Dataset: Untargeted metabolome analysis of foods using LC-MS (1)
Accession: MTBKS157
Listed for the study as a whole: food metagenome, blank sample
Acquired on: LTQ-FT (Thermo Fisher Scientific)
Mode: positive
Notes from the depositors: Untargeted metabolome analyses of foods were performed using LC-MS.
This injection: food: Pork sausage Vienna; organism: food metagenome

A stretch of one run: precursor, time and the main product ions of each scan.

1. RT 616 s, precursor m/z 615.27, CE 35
No.,mass/charge,INTENSITY
1,305.314,5
2,371.185,8
3,389.251,100
4,579.199,2

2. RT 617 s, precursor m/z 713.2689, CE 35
No.,mass/charge,INTENSITY
1,227.163,4
2,271.161,4
3,305.105,51
4,306.176,10
5,335.211,60
6,336.172,14
7,677.241,100
8,678.287,33
9,695.301,99
10,696.397,37

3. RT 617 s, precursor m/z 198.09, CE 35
No.,mass/charge,INTENSITY
1,109.994,17
2,137.964,5
3,151.987,36
4,155.988,12
5,179.968,100

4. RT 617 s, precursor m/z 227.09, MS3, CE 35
No.,mass/charge,INTENSITY
1,109.839,3
2,137.916,4
3,156.045,15
4,179.973,10
5,209.018,51
6,210.146,100

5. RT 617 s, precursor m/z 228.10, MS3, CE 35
No.,mass/charge,INTENSITY
1,110.226,6
2,111.087,3
3,137.877,4
4,138.788,9
5,181.082,24
6,192.938,7
7,198.876,4
8,210.016,51
9,211.106,100

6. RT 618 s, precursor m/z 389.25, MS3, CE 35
No.,mass/charge,INTENSITY
1,227.136,3
2,305.248,75
3,335.149,80
4,353.291,47
5,371.301,100

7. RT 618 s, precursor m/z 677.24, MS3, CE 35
No.,mass/charge,INTENSITY
1,198.105,3
2,210.049,3
3,271.281,3
4,305.100,45
5,335.175,100
6,353.257,6
7,497.191,4
8,515.383,7
9,641.446,4
10,659.424,14

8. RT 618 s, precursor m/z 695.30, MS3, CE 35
No.,mass/charge,INTENSITY
1,227.238,3
2,298.984,7
3,305.167,75
4,328.971,2
5,335.234,71
6,371.342,8
7,515.114,12
8,533.270,6
9,659.271,12
10,677.280,100

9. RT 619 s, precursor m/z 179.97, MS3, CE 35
No.,mass/charge,INTENSITY
1,152.014,100

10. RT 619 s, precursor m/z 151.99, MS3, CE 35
No.,mass/charge,INTENSITY
1,109.982,100
2,133.836,16

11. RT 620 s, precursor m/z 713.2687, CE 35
No.,mass/charge,INTENSITY
1,210.205,2
2,227.066,3
3,271.215,3
4,305.177,52
5,317.181,5
6,335.158,62
7,353.195,4
8,659.368,4
9,677.384,100
10,695.287,97

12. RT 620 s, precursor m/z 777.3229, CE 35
No.,mass/charge,INTENSITY
1,352.972,4
2,371.313,2
3,414.370,7
4,533.297,4
5,551.308,100
6,758.559,4

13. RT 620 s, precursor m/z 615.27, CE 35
No.,mass/charge,INTENSITY
1,305.074,2
2,352.942,2
3,371.201,2
4,389.258,100
5,551.609,2
6,597.451,3
7,600.176,3

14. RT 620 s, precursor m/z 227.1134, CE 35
No.,mass/charge,INTENSITY
1,110.014,2
2,110.993,4
3,137.893,3
4,138.923,5
5,157.082,5
6,181.053,11
7,193.115,2
8,210.015,39
9,211.051,100

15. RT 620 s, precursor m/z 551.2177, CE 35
No.,mass/charge,INTENSITY
1,305.147,46
2,306.194,21
3,335.158,53
4,336.260,22
5,497.231,29
6,498.335,18
7,515.197,100
8,516.181,58
9,533.227,97
10,534.228,45

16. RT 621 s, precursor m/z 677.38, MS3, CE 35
No.,mass/charge,INTENSITY
1,210.044,5
2,271.147,11
3,305.213,49
4,317.187,9
5,335.173,100
6,353.132,15
7,497.412,12
8,515.184,5
9,641.338,4
10,659.229,4

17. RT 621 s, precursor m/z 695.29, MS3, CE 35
No.,mass/charge,INTENSITY
1,227.061,4
2,271.140,5
3,299.828,10
4,305.161,76
5,335.197,90
6,370.853,4
7,419.075,5
8,455.147,6
9,514.985,7
10,677.298,100

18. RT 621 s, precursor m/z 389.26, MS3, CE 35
No.,mass/charge,INTENSITY
1,194.455,3
2,305.227,40
3,317.207,6
4,335.172,31
5,353.163,33
6,371.187,100

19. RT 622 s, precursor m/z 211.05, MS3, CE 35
No.,mass/charge,INTENSITY
1,110.012,11
2,111.041,17
3,137.975,3
4,138.947,5
5,164.168,9
6,165.025,54
7,192.994,100

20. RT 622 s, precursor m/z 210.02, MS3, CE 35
No.,mass/charge,INTENSITY
1,110.075,8
2,111.090,3
3,153.170,4
4,155.099,3
5,164.030,10
6,179.997,14
7,181.078,100
8,182.098,33
9,192.031,17
10,193.086,20

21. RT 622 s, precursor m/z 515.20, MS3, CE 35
No.,mass/charge,INTENSITY
1,180.068,3
2,210.090,6
3,271.161,2
4,305.150,73
5,317.168,4
6,335.226,100
7,353.163,13
8,497.340,44

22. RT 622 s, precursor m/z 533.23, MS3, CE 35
No.,mass/charge,INTENSITY
1,210.245,12
2,227.061,8
3,305.244,100
4,317.066,3
5,335.304,97
6,353.263,4
7,449.075,4
8,479.241,2
9,497.362,20
10,515.166,71

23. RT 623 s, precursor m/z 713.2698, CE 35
No.,mass/charge,INTENSITY
1,305.146,46
2,317.226,3
3,335.170,58
4,353.160,4
5,497.392,2
6,659.330,3
7,677.321,100
8,695.230,96

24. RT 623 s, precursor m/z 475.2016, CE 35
No.,mass/charge,INTENSITY
1,249.163,100

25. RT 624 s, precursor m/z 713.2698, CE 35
No.,mass/charge,INTENSITY
1,227.117,3
2,305.175,43
3,306.284,8
4,335.211,58
5,336.277,10
6,659.367,4
7,677.257,85
8,678.335,29
9,695.293,100
10,696.394,29

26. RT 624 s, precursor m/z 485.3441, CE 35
No.,mass/charge,INTENSITY
1,226.167,3
2,229.070,4
3,280.139,8
4,325.249,3
5,339.311,30
6,343.376,4
7,357.332,100
8,386.337,30
9,426.432,24
10,467.405,3

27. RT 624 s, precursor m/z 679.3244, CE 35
No.,mass/charge,INTENSITY
1,454.241,13
2,510.313,100
3,511.274,73
4,519.342,46
5,520.332,33
6,533.422,46
7,550.361,22
8,588.322,14
9,590.160,17
10,633.928,37

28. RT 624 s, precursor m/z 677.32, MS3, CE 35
No.,mass/charge,INTENSITY
1,210.121,2
2,271.183,9
3,289.305,2
4,305.198,64
5,317.251,7
6,335.239,100
7,353.203,12
8,497.247,5
9,515.270,8
10,659.253,20

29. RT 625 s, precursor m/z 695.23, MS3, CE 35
No.,mass/charge,INTENSITY
1,210.172,7
2,226.998,5
3,271.280,4
4,286.901,8
5,305.139,90
6,335.223,100
7,353.333,5
8,533.277,10
9,659.306,4
10,677.302,93

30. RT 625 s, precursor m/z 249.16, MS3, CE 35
No.,mass/charge,INTENSITY
1,111.894,100
2,159.998,24
3,178.072,17
4,232.084,97

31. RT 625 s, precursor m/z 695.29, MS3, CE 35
No.,mass/charge,INTENSITY
1,204.220,3
2,287.145,7
3,305.284,100
4,317.232,18
5,335.239,57
6,353.332,2
7,360.560,5
8,497.314,5
9,659.393,4
10,677.384,91

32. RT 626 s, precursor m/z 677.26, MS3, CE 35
No.,mass/charge,INTENSITY
1,209.991,4
2,271.162,5
3,299.259,3
4,305.113,63
5,317.143,8
6,335.203,100
7,353.262,4
8,515.167,6
9,641.490,2
10,659.299,13

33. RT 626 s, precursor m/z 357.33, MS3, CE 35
No.,mass/charge,INTENSITY
1,142.018,3
2,151.918,4
3,169.977,6
4,197.141,3
5,229.173,100
6,240.099,2
7,242.121,3
8,258.124,13
9,298.225,30
10,339.356,6

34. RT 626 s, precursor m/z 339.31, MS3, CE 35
No.,mass/charge,INTENSITY
1,128.794,4
2,141.968,8
3,151.991,6
4,155.144,14
5,168.038,3
6,208.239,8
7,228.174,4
8,262.417,2
9,280.125,100

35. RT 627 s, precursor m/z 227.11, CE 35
No.,mass/charge,INTENSITY
1,110.047,5
2,137.937,8
3,156.120,6
4,179.962,9
5,209.045,30
6,210.047,100

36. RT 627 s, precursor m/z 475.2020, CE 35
No.,mass/charge,INTENSITY
1,249.073,100
2,339.115,3
3,406.992,3

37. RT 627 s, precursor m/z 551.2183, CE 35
No.,mass/charge,INTENSITY
1,210.028,2
2,227.073,4
3,305.156,49
4,317.241,3
5,335.168,52
6,353.195,3
7,497.362,30
8,515.239,100
9,522.208,3
10,533.223,70

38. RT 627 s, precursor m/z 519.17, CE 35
No.,mass/charge,INTENSITY
1,198.175,2
2,253.085,7
3,254.130,3
4,271.090,100
5,501.247,4

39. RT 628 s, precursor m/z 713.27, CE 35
No.,mass/charge,INTENSITY
1,227.041,3
2,305.177,57
3,317.241,4
4,335.203,70
5,353.390,3
6,659.270,5
7,677.292,100
8,695.250,100

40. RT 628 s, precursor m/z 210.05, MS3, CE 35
No.,mass/charge,INTENSITY
1,109.988,24
2,137.925,8
3,163.980,63
4,191.980,100

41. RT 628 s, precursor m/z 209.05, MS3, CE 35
No.,mass/charge,INTENSITY
1,109.934,5
2,152.002,4
3,153.874,2
4,179.954,100
5,181.070,20
6,192.078,18

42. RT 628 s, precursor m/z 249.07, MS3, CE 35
No.,mass/charge,INTENSITY
1,111.964,100
2,159.941,16
3,178.115,19
4,220.245,2
5,231.474,15
6,232.146,83

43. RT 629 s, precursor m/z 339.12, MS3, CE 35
No.,mass/charge,INTENSITY
1,271.149,100

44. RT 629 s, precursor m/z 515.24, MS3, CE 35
No.,mass/charge,INTENSITY
1,210.101,4
2,298.948,5
3,305.139,78
4,317.169,8
5,335.220,100
6,353.324,9
7,497.374,42

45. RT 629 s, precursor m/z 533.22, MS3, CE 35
No.,mass/charge,INTENSITY
1,198.070,2
2,210.117,4
3,227.279,2
4,271.375,2
5,305.133,97
6,317.076,6
7,335.133,100
8,353.083,10
9,497.384,22
10,515.132,92

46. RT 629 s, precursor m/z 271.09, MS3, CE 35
No.,mass/charge,INTENSITY
1,198.004,13
2,199.987,6
3,227.044,9
4,253.072,100
5,254.143,33

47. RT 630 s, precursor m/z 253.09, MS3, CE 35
No.,mass/charge,INTENSITY
1,145.960,11
2,152.035,40
3,166.101,32
4,171.088,45
5,172.048,47
6,180.061,16
7,207.034,100
8,209.042,75
9,235.249,18
10,236.087,36

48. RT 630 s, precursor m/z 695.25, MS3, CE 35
No.,mass/charge,INTENSITY
1,210.150,5
2,305.177,52
3,335.288,100
4,353.177,5
5,370.919,5
6,497.329,3
7,617.315,4
8,629.200,5
9,641.304,3
10,677.229,72

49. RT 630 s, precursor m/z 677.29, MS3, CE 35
No.,mass/charge,INTENSITY
1,209.793,5
2,248.034,6
3,305.226,54
4,335.169,100
5,497.299,6
6,515.338,13
7,575.418,4
8,617.414,5
9,629.402,4
10,659.432,15

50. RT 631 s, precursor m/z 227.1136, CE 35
No.,mass/charge,INTENSITY
1,109.936,8
2,137.949,8
3,156.110,7
4,158.895,2
5,179.982,9
6,192.102,2
7,209.085,29
8,210.004,100

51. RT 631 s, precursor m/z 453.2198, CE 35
No.,mass/charge,INTENSITY
1,191.059,3
2,210.063,11
3,227.087,100
4,271.104,3
5,285.157,26

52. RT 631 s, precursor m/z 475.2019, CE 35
No.,mass/charge,INTENSITY
1,249.070,100
2,339.102,23
3,406.965,17

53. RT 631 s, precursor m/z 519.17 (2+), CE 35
No.,mass/charge,INTENSITY
1,253.147,8
2,254.106,3
3,271.078,100
4,272.121,3
5,501.239,4
6,502.290,2

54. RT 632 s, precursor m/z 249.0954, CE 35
No.,mass/charge,INTENSITY
1,111.915,100
2,159.932,15
3,178.058,13
4,232.044,93

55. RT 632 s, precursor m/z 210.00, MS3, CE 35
No.,mass/charge,INTENSITY
1,109.949,29
2,137.841,6
3,164.071,56
4,192.089,100

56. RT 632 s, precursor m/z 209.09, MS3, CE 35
No.,mass/charge,INTENSITY
1,110.017,8
2,153.926,4
3,179.999,100
4,181.076,28
5,192.035,13

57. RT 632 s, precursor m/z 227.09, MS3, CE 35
No.,mass/charge,INTENSITY
1,138.212,31
2,210.201,100

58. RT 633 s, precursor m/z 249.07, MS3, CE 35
No.,mass/charge,INTENSITY
1,111.968,100
2,159.945,23
3,178.049,20
4,220.161,2
5,232.095,99

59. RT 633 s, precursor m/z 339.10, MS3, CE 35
No.,mass/charge,INTENSITY
1,271.162,100
2,293.076,2

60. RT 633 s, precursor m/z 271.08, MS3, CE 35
No.,mass/charge,INTENSITY
1,144.973,2
2,198.086,16
3,199.955,6
4,209.136,2
5,227.108,12
6,253.068,100
7,254.125,34

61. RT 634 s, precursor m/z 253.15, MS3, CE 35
No.,mass/charge,INTENSITY
1,142.693,22
2,146.071,100
3,151.973,24
4,171.007,31
5,172.043,47
6,208.983,55
7,210.197,37
8,225.133,34
9,235.043,25
10,235.997,62

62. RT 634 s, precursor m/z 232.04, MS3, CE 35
No.,mass/charge,INTENSITY
1,94.969,2
2,159.986,100
3,200.897,4

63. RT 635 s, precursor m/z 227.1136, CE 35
No.,mass/charge,INTENSITY
1,110.019,7
2,137.879,7
3,155.962,6
4,158.921,5
5,180.080,9
6,209.072,31
7,210.031,100

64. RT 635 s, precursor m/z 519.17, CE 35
No.,mass/charge,INTENSITY
1,253.128,6
2,254.112,3
3,271.089,100
4,501.237,3
5,502.185,2

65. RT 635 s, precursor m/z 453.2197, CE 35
No.,mass/charge,INTENSITY
1,210.131,6
2,227.100,100
3,271.036,3
4,285.199,29
5,316.113,3
6,365.264,2
7,435.410,2

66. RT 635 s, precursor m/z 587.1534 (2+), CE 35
No.,mass/charge,INTENSITY
1,519.244,100
2,541.302,3
3,655.053,10

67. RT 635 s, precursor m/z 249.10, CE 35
No.,mass/charge,INTENSITY
1,111.942,100
2,131.971,2
3,160.009,17
4,178.069,18
5,231.029,3
6,232.030,80

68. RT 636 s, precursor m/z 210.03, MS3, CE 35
No.,mass/charge,INTENSITY
1,109.958,30
2,137.847,11
3,164.056,66
4,192.005,100

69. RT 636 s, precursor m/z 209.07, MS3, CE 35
No.,mass/charge,INTENSITY
1,110.046,7
2,153.819,8
3,180.013,100
4,181.083,25
5,191.907,19

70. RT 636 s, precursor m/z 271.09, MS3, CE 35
No.,mass/charge,INTENSITY
1,198.101,20
2,200.053,6
3,206.982,2
4,209.220,3
5,227.062,12
6,253.049,100
7,254.161,29

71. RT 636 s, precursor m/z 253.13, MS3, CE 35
No.,mass/charge,INTENSITY
1,145.968,100
2,151.920,36
3,171.901,48
4,173.114,9
5,192.091,16
6,207.193,8
7,209.193,23
8,210.007,14
9,235.233,13
10,236.087,44

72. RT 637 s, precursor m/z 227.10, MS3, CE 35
No.,mass/charge,INTENSITY
1,109.983,89
2,179.849,100
3,210.228,86
4,220.134,43

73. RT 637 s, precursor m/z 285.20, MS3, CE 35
No.,mass/charge,INTENSITY
1,168.997,8
2,189.096,81
3,212.161,29
4,214.192,14
5,241.113,7
6,249.104,15
7,267.140,55
8,268.140,100

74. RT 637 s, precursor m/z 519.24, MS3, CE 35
No.,mass/charge,INTENSITY
1,198.141,2
2,253.101,8
3,254.095,3
4,271.106,100
5,501.233,3
6,502.313,2

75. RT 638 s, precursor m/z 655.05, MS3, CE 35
No.,mass/charge,INTENSITY
1,519.278,100
2,587.158,43
3,609.048,14

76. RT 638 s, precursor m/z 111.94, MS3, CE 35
No.,mass/charge,INTENSITY
1,94.903,100

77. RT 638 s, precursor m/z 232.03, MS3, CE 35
No.,mass/charge,INTENSITY
1,159.887,100
2,160.499,4
3,214.231,2

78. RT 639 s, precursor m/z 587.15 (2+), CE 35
No.,mass/charge,INTENSITY
1,519.263,100
2,541.343,3
3,655.035,8

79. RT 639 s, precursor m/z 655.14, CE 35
No.,mass/charge,INTENSITY
1,519.226,100
2,587.075,42
3,609.144,12

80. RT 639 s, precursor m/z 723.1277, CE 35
No.,mass/charge,INTENSITY
1,519.201,24
2,587.127,100
3,655.088,67
4,677.041,91
5,699.900,2

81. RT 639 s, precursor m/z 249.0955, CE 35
No.,mass/charge,INTENSITY
1,111.970,100
2,131.919,2
3,160.010,23
4,177.057,2
5,178.106,17
6,232.063,90

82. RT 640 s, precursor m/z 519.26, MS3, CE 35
No.,mass/charge,INTENSITY
1,198.124,2
2,253.090,9
3,254.077,3
4,271.083,100
5,448.248,2
6,501.185,2
7,502.200,3

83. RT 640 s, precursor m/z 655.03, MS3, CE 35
No.,mass/charge,INTENSITY
1,519.222,100
2,587.147,35
3,609.042,17

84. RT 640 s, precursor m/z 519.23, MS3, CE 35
No.,mass/charge,INTENSITY
1,253.071,5
2,254.143,2
3,271.142,100
4,501.241,3
5,502.324,3

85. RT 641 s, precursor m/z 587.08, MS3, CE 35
No.,mass/charge,INTENSITY
1,519.298,100
2,541.348,3

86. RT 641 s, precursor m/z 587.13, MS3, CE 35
No.,mass/charge,INTENSITY
1,519.228,100
2,541.256,3

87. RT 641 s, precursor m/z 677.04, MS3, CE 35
No.,mass/charge,INTENSITY
1,541.233,50
2,563.210,5
3,609.149,100
4,631.186,86

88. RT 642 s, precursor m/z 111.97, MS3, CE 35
No.,mass/charge,INTENSITY
1,94.651,100

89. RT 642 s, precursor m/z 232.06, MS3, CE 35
No.,mass/charge,INTENSITY
1,160.016,100
2,177.906,2

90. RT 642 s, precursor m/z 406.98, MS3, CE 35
No.,mass/charge,INTENSITY
1,271.175,4
2,339.029,100
3,361.100,2

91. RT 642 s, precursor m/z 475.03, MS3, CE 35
No.,mass/charge,INTENSITY
1,339.074,100
2,406.983,60
3,428.958,3

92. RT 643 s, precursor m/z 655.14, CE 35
No.,mass/charge,INTENSITY
1,519.202,100
2,587.093,42
3,609.202,11

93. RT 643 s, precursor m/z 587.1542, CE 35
No.,mass/charge,INTENSITY
1,519.253,100
2,541.295,3

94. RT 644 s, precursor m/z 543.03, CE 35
No.,mass/charge,INTENSITY
1,339.012,11
2,406.994,100
3,474.904,19
4,497.040,13

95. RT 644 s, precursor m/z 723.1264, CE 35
No.,mass/charge,INTENSITY
1,519.350,18
2,587.113,100
3,655.017,64
4,677.162,80

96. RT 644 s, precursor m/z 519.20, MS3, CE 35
No.,mass/charge,INTENSITY
1,253.083,7
2,254.107,3
3,271.149,100
4,501.269,4

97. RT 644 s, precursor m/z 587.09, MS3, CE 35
No.,mass/charge,INTENSITY
1,451.060,2
2,519.252,100
3,541.094,4

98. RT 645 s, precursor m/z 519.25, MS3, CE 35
No.,mass/charge,INTENSITY
1,253.099,7
2,254.011,3
3,271.058,100
4,448.221,2
5,501.235,2
6,502.229,3

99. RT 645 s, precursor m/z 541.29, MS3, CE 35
No.,mass/charge,INTENSITY
1,199.062,7
2,264.456,3
3,271.072,37
4,293.186,15
5,470.274,15
6,495.111,2
7,512.200,100
8,512.856,4
9,524.183,93

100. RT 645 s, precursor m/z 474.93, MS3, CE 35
No.,mass/charge,INTENSITY
1,339.106,100
2,406.973,73
3,429.033,2

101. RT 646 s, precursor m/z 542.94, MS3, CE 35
No.,mass/charge,INTENSITY
1,339.087,11
2,406.962,100
3,474.941,17
4,497.047,13

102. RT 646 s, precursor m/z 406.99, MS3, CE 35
No.,mass/charge,INTENSITY
1,271.127,7
2,339.036,100

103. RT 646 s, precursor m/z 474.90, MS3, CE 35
No.,mass/charge,INTENSITY
1,271.139,3
2,338.982,100
3,407.025,83

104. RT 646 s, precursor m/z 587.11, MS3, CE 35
No.,mass/charge,INTENSITY
1,519.236,100
2,541.193,3

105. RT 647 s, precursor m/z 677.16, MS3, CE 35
No.,mass/charge,INTENSITY
1,541.342,46
2,563.218,4
3,609.134,100
4,631.233,84

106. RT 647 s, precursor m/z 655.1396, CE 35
No.,mass/charge,INTENSITY
1,519.250,100
2,587.095,39
3,609.112,12

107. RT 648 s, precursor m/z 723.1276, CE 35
No.,mass/charge,INTENSITY
1,519.224,22
2,587.097,100
3,631.250,2
4,655.022,73
5,677.043,95
6,699.960,3

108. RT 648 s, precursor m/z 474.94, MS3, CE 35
No.,mass/charge,INTENSITY
1,339.050,100
2,407.083,68

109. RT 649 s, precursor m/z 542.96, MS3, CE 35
No.,mass/charge,INTENSITY
1,339.141,10
2,407.000,100
3,474.931,15
4,496.964,12

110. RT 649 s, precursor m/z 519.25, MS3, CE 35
No.,mass/charge,INTENSITY
1,253.056,7
2,254.137,3
3,271.078,100
4,501.073,3

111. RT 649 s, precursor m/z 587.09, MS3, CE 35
No.,mass/charge,INTENSITY
1,519.352,100
2,541.297,4

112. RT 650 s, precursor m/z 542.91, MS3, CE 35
No.,mass/charge,INTENSITY
1,339.102,7
2,407.044,100
3,474.956,18
4,496.965,13

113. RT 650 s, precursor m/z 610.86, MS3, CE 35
No.,mass/charge,INTENSITY
1,339.068,14
2,406.927,33
3,474.921,100
4,497.175,4
5,542.880,88
6,564.969,34

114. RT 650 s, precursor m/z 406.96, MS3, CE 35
No.,mass/charge,INTENSITY
1,271.203,6
2,339.000,100

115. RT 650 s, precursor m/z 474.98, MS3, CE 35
No.,mass/charge,INTENSITY
1,339.033,100
2,406.953,65

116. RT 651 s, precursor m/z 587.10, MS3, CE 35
No.,mass/charge,INTENSITY
1,519.268,100
2,541.213,3

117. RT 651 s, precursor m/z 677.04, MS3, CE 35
No.,mass/charge,INTENSITY
1,541.291,39
2,609.117,100
3,631.112,65

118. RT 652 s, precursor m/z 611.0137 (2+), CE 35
No.,mass/charge,INTENSITY
1,339.137,20
2,406.976,22
3,474.914,100
4,497.004,2
5,542.831,81
6,564.931,28
